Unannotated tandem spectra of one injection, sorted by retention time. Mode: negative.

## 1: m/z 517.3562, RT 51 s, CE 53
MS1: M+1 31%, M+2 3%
mz,intensity
91.9749,89
96.9613,100
97.9266,38
306.0095,36
330.3174,39

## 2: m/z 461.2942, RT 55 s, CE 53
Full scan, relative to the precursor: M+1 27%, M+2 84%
mz,intensity
65.4484,31
65.8598,28
77.4613,29
79.9578,39
96.9612,100
112.5113,33
123.7814,37
340.5879,35
461.2942,38

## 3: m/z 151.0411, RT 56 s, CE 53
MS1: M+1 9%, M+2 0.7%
mz,intensity
84.9504,6
92.0277,7
93.0310,25
95.0146,17
96.0182,36
108.0224,14
109.0261,48
136.0176,14
137.0212,100

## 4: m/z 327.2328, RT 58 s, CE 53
mz,intensity
79.9577,36
81.9537,69
81.9829,12
81.9972,10
119.0517,100
120.0547,16
121.0578,13
133.0675,46
134.0712,12
183.0129,15
184.0166,27
185.0072,96
197.0283,14
198.0319,15
199.0226,53

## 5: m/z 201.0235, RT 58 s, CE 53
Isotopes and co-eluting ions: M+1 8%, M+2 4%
mz,intensity
79.9577,38
80.9655,3
106.0436,26
108.0230,2
121.0672,100
201.0235,47

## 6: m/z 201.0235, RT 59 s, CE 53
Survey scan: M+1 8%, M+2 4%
mz,intensity
79.9577,37
80.9573,3
80.9655,3
106.0436,5
107.0470,21
109.0266,2
121.0673,9
122.0707,100

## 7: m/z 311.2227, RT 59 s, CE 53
mz,intensity
79.9577,41
93.0355,1
119.0516,63
133.0673,9
170.0053,2
183.0130,100
184.0205,5
195.0138,2
197.0286,21
198.0365,2
211.0439,1
216.0109,2
230.0251,1
249.2231,4
293.2117,1
311.2211,15

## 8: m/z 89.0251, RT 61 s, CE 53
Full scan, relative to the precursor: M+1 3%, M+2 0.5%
mz,intensity
71.0139,3
87.0094,2
89.0252,100

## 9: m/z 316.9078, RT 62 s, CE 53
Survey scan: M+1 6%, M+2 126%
mz,intensity
70.6824,56
71.3758,66
91.9765,100
106.1204,68
117.5424,73
124.6435,72
161.7970,86
165.6881,68
243.6691,77

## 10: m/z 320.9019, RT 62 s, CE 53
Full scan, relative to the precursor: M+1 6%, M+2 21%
mz,intensity
50.2242,61
53.9922,42
56.5922,51
57.9965,51
71.1942,52
84.8291,53
92.4833,57
96.9612,100
185.7403,67

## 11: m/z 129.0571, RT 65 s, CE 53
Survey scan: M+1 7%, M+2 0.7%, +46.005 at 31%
mz,intensity
76.8806,26
84.9437,37
91.9755,37
99.9263,39
129.0570,100

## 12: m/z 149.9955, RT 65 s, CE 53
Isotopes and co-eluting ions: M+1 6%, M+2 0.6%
mz,intensity
50.0620,22
59.8045,25
106.0058,71
130.4546,28
149.9958,100

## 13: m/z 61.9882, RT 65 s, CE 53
mz,intensity
61.9882,100

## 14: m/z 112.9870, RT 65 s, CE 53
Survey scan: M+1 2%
mz,intensity
52.4936,6
59.6439,6
60.5909,5
68.9958,100
71.4121,6
88.2849,6
112.9868,7

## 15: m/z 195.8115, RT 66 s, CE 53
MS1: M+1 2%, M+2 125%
mz,intensity
50.2496,9
56.3533,8
71.0881,10
73.7668,10
96.6423,9
113.6315,9
127.3940,9
160.8432,100
195.8115,27

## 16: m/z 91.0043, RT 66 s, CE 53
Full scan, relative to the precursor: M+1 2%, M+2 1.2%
mz,intensity
58.6734,74
60.9563,81
62.4184,88
73.6033,94
78.2861,100

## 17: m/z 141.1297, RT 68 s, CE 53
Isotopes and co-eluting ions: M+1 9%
mz,intensity
57.0344,35
61.8951,21
80.8751,22
85.0664,68
105.9968,22
113.0988,30
141.1297,100

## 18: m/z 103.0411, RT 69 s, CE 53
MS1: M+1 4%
mz,intensity
59.0137,100
64.6131,35
66.1426,30
73.0298,45
103.0415,81

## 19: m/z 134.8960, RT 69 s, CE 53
mz,intensity
52.1163,11
52.8219,11
54.7517,12
55.6098,11
61.8292,13
68.1483,12
93.6035,12
99.9267,71
118.3746,13
120.6166,14
129.2146,14
134.8964,100

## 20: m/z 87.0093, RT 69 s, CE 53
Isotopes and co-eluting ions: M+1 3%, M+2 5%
mz,intensity
54.5381,100

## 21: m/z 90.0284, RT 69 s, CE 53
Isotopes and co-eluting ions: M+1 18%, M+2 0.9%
mz,intensity
55.6832,26
61.4311,26
61.7483,27
80.2005,41
80.4842,37
90.0285,100

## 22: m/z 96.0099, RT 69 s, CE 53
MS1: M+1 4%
mz,intensity
50.0034,54
68.0142,100
91.9748,31
96.0100,35

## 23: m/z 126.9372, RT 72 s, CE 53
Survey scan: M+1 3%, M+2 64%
mz,intensity
62.4772,60
63.6462,56
82.9467,100

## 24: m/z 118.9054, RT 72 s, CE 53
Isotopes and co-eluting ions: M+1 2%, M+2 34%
mz,intensity
51.2590,74
77.3167,95
79.4490,100
83.3320,100

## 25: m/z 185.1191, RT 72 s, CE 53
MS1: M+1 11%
mz,intensity
85.0662,25
86.0698,34
114.1021,38
134.8952,19
142.1331,100

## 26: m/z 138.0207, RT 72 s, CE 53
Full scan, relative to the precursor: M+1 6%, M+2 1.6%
mz,intensity
108.0233,61
110.4029,13
116.3218,12
138.0208,100

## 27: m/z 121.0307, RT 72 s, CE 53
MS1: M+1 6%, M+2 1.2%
mz,intensity
72.9070,7
82.0308,7
91.9740,12
92.9014,7
98.9918,8
107.9175,8
121.0308,100

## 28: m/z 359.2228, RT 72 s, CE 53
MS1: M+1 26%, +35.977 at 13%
mz,intensity
71.0502,27
75.9410,20
101.0251,35
159.8894,21
189.8387,21
340.9591,24
359.2234,100

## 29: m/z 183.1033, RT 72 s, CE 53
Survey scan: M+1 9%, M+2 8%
mz,intensity
54.4310,26
79.9930,32
133.2508,30
139.1141,100
166.4671,32
183.1033,57

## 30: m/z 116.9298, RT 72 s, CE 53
mz,intensity
59.0137,23
60.0008,14
99.9268,100
116.9301,89

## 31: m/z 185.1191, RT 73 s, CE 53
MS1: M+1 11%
mz,intensity
53.8346,13
59.0137,100
64.3590,14
122.1300,15

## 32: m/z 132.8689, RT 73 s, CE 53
mz,intensity
50.5965,32
59.1352,32
73.6505,36
79.5725,36
82.3021,35
95.2631,35
132.8690,100

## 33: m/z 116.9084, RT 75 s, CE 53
mz,intensity
51.9191,10
59.0136,26
91.9744,26
99.9268,100

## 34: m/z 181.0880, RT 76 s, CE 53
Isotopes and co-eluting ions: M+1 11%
mz,intensity
69.0346,5
85.0970,3
137.0985,100
181.0884,20

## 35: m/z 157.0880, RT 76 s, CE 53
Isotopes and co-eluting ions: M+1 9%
mz,intensity
55.8992,5
55.9023,5
59.0137,100
91.9757,13
115.0779,10
141.8868,5

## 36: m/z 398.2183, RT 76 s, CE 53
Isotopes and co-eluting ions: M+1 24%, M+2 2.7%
mz,intensity
50.1862,27
52.6141,24
59.3424,25
61.9882,100
91.9732,36
101.6380,26
213.5948,34

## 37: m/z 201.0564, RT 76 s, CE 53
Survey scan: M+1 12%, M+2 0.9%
mz,intensity
58.0781,20
121.0671,24
142.9476,26
157.0671,100

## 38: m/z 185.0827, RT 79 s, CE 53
mz,intensity
55.0448,54
85.0665,100
89.9208,60
91.9730,94
108.1084,54
141.1300,97
153.9183,64

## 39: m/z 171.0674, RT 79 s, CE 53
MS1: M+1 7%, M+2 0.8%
mz,intensity
91.9727,80
91.9777,100
131.8655,63
171.0672,66

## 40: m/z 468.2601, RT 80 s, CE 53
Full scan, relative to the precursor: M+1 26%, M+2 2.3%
mz,intensity
61.9882,100
62.9441,28
86.0349,34
91.9758,37
218.8687,39
380.6999,35
416.2418,34

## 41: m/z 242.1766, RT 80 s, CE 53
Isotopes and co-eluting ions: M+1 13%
mz,intensity
74.0054,47
91.9719,80
91.9770,100
242.1761,82

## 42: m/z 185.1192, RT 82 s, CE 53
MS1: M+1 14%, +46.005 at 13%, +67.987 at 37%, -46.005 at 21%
mz,intensity
55.9685,40
62.0834,40
91.9760,70
185.1191,100

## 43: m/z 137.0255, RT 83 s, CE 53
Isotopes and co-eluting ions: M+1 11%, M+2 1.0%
mz,intensity
65.0397,7
93.0355,100
137.0257,19

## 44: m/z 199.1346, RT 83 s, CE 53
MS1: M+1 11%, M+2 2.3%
mz,intensity
53.0246,2
85.0063,3
85.0662,4
127.1139,5
155.1095,4
169.0410,3
199.1347,100

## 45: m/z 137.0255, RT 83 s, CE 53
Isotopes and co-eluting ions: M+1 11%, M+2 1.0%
mz,intensity
65.0397,3
66.0430,6
93.0354,20
94.0388,100

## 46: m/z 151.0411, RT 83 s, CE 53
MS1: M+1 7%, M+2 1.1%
mz,intensity
74.4295,5
107.0515,100
130.9751,6
151.0411,21

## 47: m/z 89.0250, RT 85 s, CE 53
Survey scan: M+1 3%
mz,intensity
60.0218,1
71.0139,3
87.0095,1
89.0251,100

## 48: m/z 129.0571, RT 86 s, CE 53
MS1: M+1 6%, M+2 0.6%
mz,intensity
56.0129,76
62.9347,97
66.0989,100
111.9948,95

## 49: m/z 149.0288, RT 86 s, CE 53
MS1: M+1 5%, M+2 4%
mz,intensity
57.0344,12
64.9121,7
87.0871,8
101.0254,18
103.0410,10
149.0290,100

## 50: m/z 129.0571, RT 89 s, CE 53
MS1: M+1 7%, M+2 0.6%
mz,intensity
85.0299,100
101.0255,37
129.0570,88

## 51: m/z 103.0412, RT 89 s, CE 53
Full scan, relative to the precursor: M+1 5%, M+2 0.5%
mz,intensity
53.0583,34
58.0378,100
63.0354,41
95.9394,40

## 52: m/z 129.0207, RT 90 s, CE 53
mz,intensity
85.0300,100
91.9747,10
96.9314,7
101.0254,38
129.0209,49

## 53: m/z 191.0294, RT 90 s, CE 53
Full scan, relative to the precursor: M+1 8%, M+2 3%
mz,intensity
57.9755,100
58.8469,2
72.1819,2
89.6543,2
129.4893,2
174.5394,2
176.6863,2
191.0292,39

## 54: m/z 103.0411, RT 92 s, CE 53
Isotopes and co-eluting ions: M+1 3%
mz,intensity
55.0187,3
57.0344,23
59.0137,100
73.0296,44
103.0412,56

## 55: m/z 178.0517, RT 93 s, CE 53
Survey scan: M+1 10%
mz,intensity
56.0139,2
57.9718,1
91.9730,2
94.9775,1
132.0468,5
134.0625,100
178.0519,96

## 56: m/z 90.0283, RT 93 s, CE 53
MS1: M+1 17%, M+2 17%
mz,intensity
72.0173,3
88.0128,2
90.0285,100

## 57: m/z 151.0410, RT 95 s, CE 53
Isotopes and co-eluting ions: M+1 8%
mz,intensity
91.9750,39
96.0184,40
109.0264,40
119.9730,33
137.0214,100

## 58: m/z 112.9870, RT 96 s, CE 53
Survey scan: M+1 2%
mz,intensity
68.9958,100
112.9874,4

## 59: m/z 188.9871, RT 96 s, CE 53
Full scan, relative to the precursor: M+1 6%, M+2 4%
mz,intensity
79.9578,13
80.9573,1
80.9656,1
92.0232,3
108.0229,2
109.0260,9
109.0312,10
110.0343,100

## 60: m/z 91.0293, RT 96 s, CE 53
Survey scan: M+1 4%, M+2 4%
mz,intensity
71.0139,1
73.0178,1
89.0136,2
91.0293,100

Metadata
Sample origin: Rattus norvegicus
Instrument: Thermo Q Exactive Orbitrap
Study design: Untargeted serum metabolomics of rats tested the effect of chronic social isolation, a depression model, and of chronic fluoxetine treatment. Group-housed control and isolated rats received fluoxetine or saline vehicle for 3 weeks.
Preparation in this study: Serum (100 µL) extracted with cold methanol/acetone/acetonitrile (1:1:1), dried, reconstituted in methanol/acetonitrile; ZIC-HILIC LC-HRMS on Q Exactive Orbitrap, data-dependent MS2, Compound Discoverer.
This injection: material: serum; health: chronic social isolation (depression model); time: 3 weeks treatment; treatment: vehicle (saline)
Study: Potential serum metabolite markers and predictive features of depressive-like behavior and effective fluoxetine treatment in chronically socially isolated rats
